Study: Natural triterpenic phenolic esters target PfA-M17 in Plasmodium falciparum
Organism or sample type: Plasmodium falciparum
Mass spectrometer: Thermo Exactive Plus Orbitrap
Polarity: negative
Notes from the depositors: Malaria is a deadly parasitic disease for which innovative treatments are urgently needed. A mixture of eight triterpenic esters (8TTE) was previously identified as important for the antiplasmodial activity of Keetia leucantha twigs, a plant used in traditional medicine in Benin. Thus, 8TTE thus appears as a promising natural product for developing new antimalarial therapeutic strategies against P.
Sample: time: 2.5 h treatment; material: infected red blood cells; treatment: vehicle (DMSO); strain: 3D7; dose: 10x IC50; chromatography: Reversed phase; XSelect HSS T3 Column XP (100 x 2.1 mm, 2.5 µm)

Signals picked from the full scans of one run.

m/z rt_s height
87.045 2 7.9e6
87.045 4 7.8e6
87.045 8 7.6e6
87.045 9 7.3e6
87.045 10 7.1e6
87.045 12 7.2e6
87.045 13 7.2e6
87.045 15 7.4e6
87.045 18 6.4e6
87.045 20 7.2e6
87.045 21 6.8e6
87.045 24 6.9e6
87.045 26 7.0e6
87.045 26 6.8e6
87.045 30 6.8e6
87.045 37 6.9e6
87.045 39 6.3e6
87.045 40 6.5e6
87.045 43 6.2e6
87.045 44 6.8e6
201.025 49 2.0e7
141.016 51 2.5e7
141.016 52 8.1e7
87.045 52 6.2e6
141.016 55 1.4e8
87.045 55 6.0e6
142.020 58 7.6e6
141.016 61 1.9e8
87.045 62 6.8e6
156.990 65 8.5e6
141.016 66 2.9e8
87.045 70 8.4e6
156.990 71 1.8e7
141.014 71 7.4e6
142.019 72 2.6e7
551.031 72 2.3e7
633.034 72 1.1e7
141.016 74 6.0e8
715.037 75 6.9e6
142.020 76 3.1e7
141.014 76 9.2e6
142.019 77 3.5e7
156.990 77 2.9e7
141.016 78 6.8e8
223.019 78 1.8e8
305.022 78 1.5e8
387.025 78 7.4e7
469.028 78 3.9e7
320.996 78 2.5e7
402.999 78 1.9e7
485.002 78 1.4e7
238.993 78 1.3e7
224.023 78 1.3e7
567.005 78 1.0e7
649.008 78 6.4e6
141.016 79 7.3e8
319.094 80 5.8e7
401.096 80 1.2e7
321.079 80 9.5e6
483.099 80 6.4e6
179.056 81 4.0e7
239.076 81 2.2e7
154.062 81 1.4e7
87.045 81 7.2e6
118.051 81 6.9e6
145.061 82 2.0e7
237.091 82 4.7e8
497.171 82 1.4e7
298.113 82 7.5e6
417.154 83 6.4e7
475.189 83 2.2e7
140.011 84 8.5e6
242.079 85 2.1e7
140.011 85 8.5e6
145.061 87 1.5e7
114.056 87 8.4e6
87.045 94 5.7e6
141.016 95 3.6e7
116.071 97 1.1e7
116.071 98 2.5e7
87.045 98 6.0e6
116.071 100 3.6e7
198.074 101 1.7e7
116.071 101 3.2e7
116.071 102 2.9e7
128.071 104 1.6e7
87.045 104 5.7e6
141.016 105 4.8e7
128.071 106 2.1e7
210.074 106 6.4e6
87.045 108 6.0e6
141.016 111 5.3e7
223.019 111 1.8e7
305.022 111 9.9e6
141.016 113 4.7e7
141.016 116 5.0e7
168.066 116 6.9e6
141.017 117 4.5e7
141.016 118 4.4e7
87.045 118 5.8e6
87.045 119 6.1e6
148.043 120 7.8e6
87.045 122 6.0e6
387.117 122 6.5e6
148.043 124 2.4e7
230.046 124 7.4e6
141.017 125 3.6e7
141.017 127 3.4e7
87.045 129 6.0e6
141.016 132 3.5e7
141.017 134 3.2e7
141.017 139 2.9e7
87.045 139 6.2e6
189.051 144 7.8e6
146.045 147 1.4e8
146.045 149 2.4e8
141.017 149 6.0e6
128.035 150 1.2e7
130.087 152 3.6e7
146.045 155 2.7e8
130.087 155 9.6e7
128.035 156 1.3e7
130.087 157 8.3e7
130.087 159 4.5e7
243.098 161 7.2e6
146.045 164 2.7e8
146.045 168 6.0e8
130.087 168 8.7e7
229.082 168 5.0e7
128.035 168 2.7e7
180.066 168 1.4e7
87.045 169 6.0e6
130.087 170 7.9e7
293.098 170 1.5e7
147.048 171 3.7e7
146.048 171 7.7e6
128.035 171 2.8e7
180.066 171 1.9e7
146.045 173 5.8e8
87.045 174 5.8e6
130.087 175 2.5e7
128.035 175 1.6e7
315.080 175 1.3e7
132.030 176 1.7e7
128.035 176 1.6e7
146.045 177 2.5e8
128.035 177 1.1e7
132.030 181 3.7e7
135.031 182 1.6e7
135.031 184 1.9e7
135.031 185 1.7e7
146.045 186 3.2e7
132.030 188 6.7e7
132.030 196 6.5e7
132.030 199 6.4e7
146.045 199 6.1e6
132.030 204 7.8e7
132.030 212 1.2e8
132.030 213 1.5e8
287.049 213 6.8e6
132.030 216 1.6e8
132.030 217 1.7e8
382.172 219 7.6e6
132.030 222 1.1e8
132.030 223 1.5e8
132.030 229 5.5e7
445.052 266 1.8e7
425.080 289 5.9e6
195.050 290 3.4e7
141.017 302 5.9e6
241.011 316 8.6e6
194.946 322 1.9e8
176.935 322 6.0e7
196.950 324 6.5e6
586.852 324 6.5e6
194.942 326 7.1e6
196.950 327 1.1e7
194.945 328 6.0e8
176.935 328 1.5e8
488.876 330 1.6e7
194.949 330 8.2e6
194.941 330 7.9e6
194.945 332 6.7e8
292.922 333 2.5e8
176.935 333 1.7e8
390.899 333 5.4e7
294.926 333 6.4e6
194.942 344 1.0e7
194.949 344 9.3e6
176.935 348 1.4e8
194.941 355 7.2e6
196.950 358 8.1e6
194.942 358 8.1e6
194.949 359 8.7e6
96.969 363 1.1e9
156.990 364 6.8e6
96.969 364 1.1e9
194.946 364 3.7e8
96.969 366 1.1e9
87.045 366 6.1e6
